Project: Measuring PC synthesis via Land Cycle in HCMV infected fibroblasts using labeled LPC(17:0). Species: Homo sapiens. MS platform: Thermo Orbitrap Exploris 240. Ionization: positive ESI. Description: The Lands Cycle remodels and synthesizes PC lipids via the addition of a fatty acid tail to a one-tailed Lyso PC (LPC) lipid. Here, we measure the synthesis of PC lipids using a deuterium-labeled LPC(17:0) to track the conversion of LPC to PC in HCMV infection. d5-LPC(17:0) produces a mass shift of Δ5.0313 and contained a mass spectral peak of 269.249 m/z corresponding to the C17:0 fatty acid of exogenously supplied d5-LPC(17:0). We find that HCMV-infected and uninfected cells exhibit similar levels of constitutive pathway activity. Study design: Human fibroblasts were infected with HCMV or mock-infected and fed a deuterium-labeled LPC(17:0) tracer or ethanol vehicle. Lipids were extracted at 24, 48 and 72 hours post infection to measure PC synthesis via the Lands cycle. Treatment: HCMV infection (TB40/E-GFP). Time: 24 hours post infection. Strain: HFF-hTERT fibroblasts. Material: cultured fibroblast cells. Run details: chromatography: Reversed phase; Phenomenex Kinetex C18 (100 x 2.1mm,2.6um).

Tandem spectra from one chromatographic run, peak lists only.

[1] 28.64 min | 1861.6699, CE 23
155.8268 789 | 160.7055 833 | 163.3569 809 | 178.0101 861 | 259.9233 843 | 278.2203 900 | 345.8613 851 | 409.4028 850 | 641.4518 836 | 943.0276 886 | 1661.5265 999

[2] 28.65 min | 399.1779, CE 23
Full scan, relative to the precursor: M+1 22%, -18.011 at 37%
72.9523 21 | 88.9779 22 | 157.8732 20 | 202.0659 43 | 207.9929 21 | 228.9669 31 | 399.1776 999

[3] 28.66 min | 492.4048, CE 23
88.9781 261 | 228.9689 999 | 321.0770 184 | 480.2090 221

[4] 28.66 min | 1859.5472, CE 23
166.0532 399 | 178.2532 431 | 202.0660 999 | 214.6463 443 | 218.4143 473 | 233.2561 354 | 338.2395 379 | 345.0779 398 | 486.4579 459 | 624.4012 373 | 626.5432 377 | 634.3277 446 | 816.5964 429 | 844.8837 465 | 912.5768 459 | 1137.7274 420

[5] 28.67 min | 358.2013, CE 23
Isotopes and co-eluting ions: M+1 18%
179.8787 799 | 251.1882 888 | 303.7303 999 | 358.1995 829

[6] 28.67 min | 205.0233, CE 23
54.0283 74 | 88.9782 163 | 122.0415 77 | 205.0231 999

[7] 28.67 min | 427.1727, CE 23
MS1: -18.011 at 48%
108.9824 171 | 286.1155 169 | 325.0555 201 | 379.9692 172 | 389.3715 150 | 427.1731 999

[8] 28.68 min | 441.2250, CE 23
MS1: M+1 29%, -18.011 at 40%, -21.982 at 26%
107.1138 32 | 122.0648 31 | 142.1745 37 | 163.0097 32 | 202.0895 67 | 280.1793 43 | 309.0680 35 | 394.7457 37 | 434.8213 34 | 441.2245 999

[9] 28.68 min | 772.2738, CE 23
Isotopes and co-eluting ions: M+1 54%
202.0894 999 | 259.0086 551 | 318.0668 561 | 325.8060 527 | 354.7108 551 | 372.8456 517 | 403.8986 566 | 624.4346 562 | 641.4838 529 | 644.3680 703

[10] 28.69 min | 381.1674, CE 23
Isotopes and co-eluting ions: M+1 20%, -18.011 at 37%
81.9721 49 | 228.9621 67 | 246.1816 57 | 301.8324 64 | 351.9482 50 | 381.1671 999

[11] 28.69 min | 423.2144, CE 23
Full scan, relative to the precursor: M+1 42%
144.1776 68 | 151.1779 82 | 200.9953 77 | 210.1404 80 | 210.1541 82 | 253.1956 72 | 396.2319 83 | 423.2140 999

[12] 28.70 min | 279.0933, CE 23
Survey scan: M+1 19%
50.3068 68 | 84.4260 66 | 103.2430 63 | 103.3327 59 | 161.2226 69 | 202.3212 61 | 221.5675 63 | 222.4583 54 | 279.0931 999

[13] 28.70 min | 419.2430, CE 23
51.9224 810 | 52.0333 702 | 88.9783 965 | 228.9680 999 | 361.0607 842 | 368.9140 898

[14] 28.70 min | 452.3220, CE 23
66.9470 890 | 79.9503 815 | 100.1279 999 | 129.8855 830 | 264.0058 755 | 313.0323 827 | 363.6726 783 | 442.8826 958

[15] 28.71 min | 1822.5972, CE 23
151.2442 717 | 175.4480 690 | 228.9695 999 | 242.0566 822 | 250.2562 800 | 337.0829 852 | 604.4086 835 | 631.5221 810 | 881.2778 761 | 1700.8704 930

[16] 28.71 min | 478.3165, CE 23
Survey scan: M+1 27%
88.9781 368 | 144.1102 263 | 228.9622 999 | 311.8160 275 | 333.9568 302

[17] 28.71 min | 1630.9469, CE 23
162.7212 231 | 191.8684 210 | 201.3931 229 | 228.9700 999 | 807.8994 263 | 1333.6942 358

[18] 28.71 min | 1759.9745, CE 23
160.9959 598 | 177.4725 814 | 178.1757 782 | 279.9659 663 | 314.5903 687 | 319.1107 703 | 624.4258 818 | 700.2861 813 | 844.5853 797 | 1177.3174 999 | 1297.4393 810 | 1324.9984 826 | 1701.0964 815 | 1758.3478 761

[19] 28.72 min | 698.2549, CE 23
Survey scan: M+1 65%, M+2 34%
75.9085 794 | 139.8373 820 | 150.9218 852 | 256.2434 936 | 315.6614 943 | 347.0347 938 | 369.1219 808 | 394.9573 837 | 406.1504 841 | 432.1245 893 | 506.7386 958 | 554.3165 895 | 577.1816 999

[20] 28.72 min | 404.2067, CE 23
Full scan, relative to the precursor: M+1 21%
64.9830 662 | 88.9784 782 | 90.9097 619 | 100.0932 564 | 202.0894 999 | 256.7480 652

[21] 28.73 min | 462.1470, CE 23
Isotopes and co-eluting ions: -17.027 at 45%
119.8904 490 | 202.0895 999 | 242.2355 453 | 270.9559 678

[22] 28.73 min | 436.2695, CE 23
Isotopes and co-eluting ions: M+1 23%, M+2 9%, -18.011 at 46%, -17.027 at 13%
53.0665 381 | 82.0017 460 | 129.1240 410 | 195.8532 407 | 228.9577 424 | 228.9694 999 | 330.8775 473 | 387.7387 494 | 432.0584 376

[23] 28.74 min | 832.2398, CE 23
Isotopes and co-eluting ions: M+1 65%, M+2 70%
194.9353 88 | 221.0850 105 | 248.8273 78 | 281.0506 121 | 299.0623 262 | 355.0697 999 | 393.9139 88 | 415.0372 216 | 429.0881 110 | 503.1045 95

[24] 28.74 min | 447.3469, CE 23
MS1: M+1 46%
78.7430 674 | 101.5930 630 | 118.2809 670 | 130.5341 672 | 323.7305 999 | 429.1451 865

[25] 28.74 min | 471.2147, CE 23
109.0310 380 | 118.9455 364 | 145.0820 356 | 202.0896 597 | 471.2139 999

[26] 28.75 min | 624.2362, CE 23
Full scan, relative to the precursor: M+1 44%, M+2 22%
110.9360 952 | 191.7827 991 | 331.7166 999 | 507.4772 980

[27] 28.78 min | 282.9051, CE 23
55.9786 702 | 95.0782 771 | 215.1393 999 | 245.8980 829 | 252.8454 767

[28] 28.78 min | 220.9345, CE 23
49.9972 266 | 83.0054 264 | 90.9768 999 | 215.7557 249

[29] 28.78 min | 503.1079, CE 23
149.0446 377 | 182.8643 289 | 241.9635 290 | 281.0511 480 | 299.0606 676 | 359.0276 377 | 360.9525 309 | 415.0373 999 | 464.8440 317

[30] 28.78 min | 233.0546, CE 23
76.1070 117 | 88.9782 213 | 94.1029 123 | 98.1152 120 | 98.8567 112 | 100.0285 110 | 233.0544 999
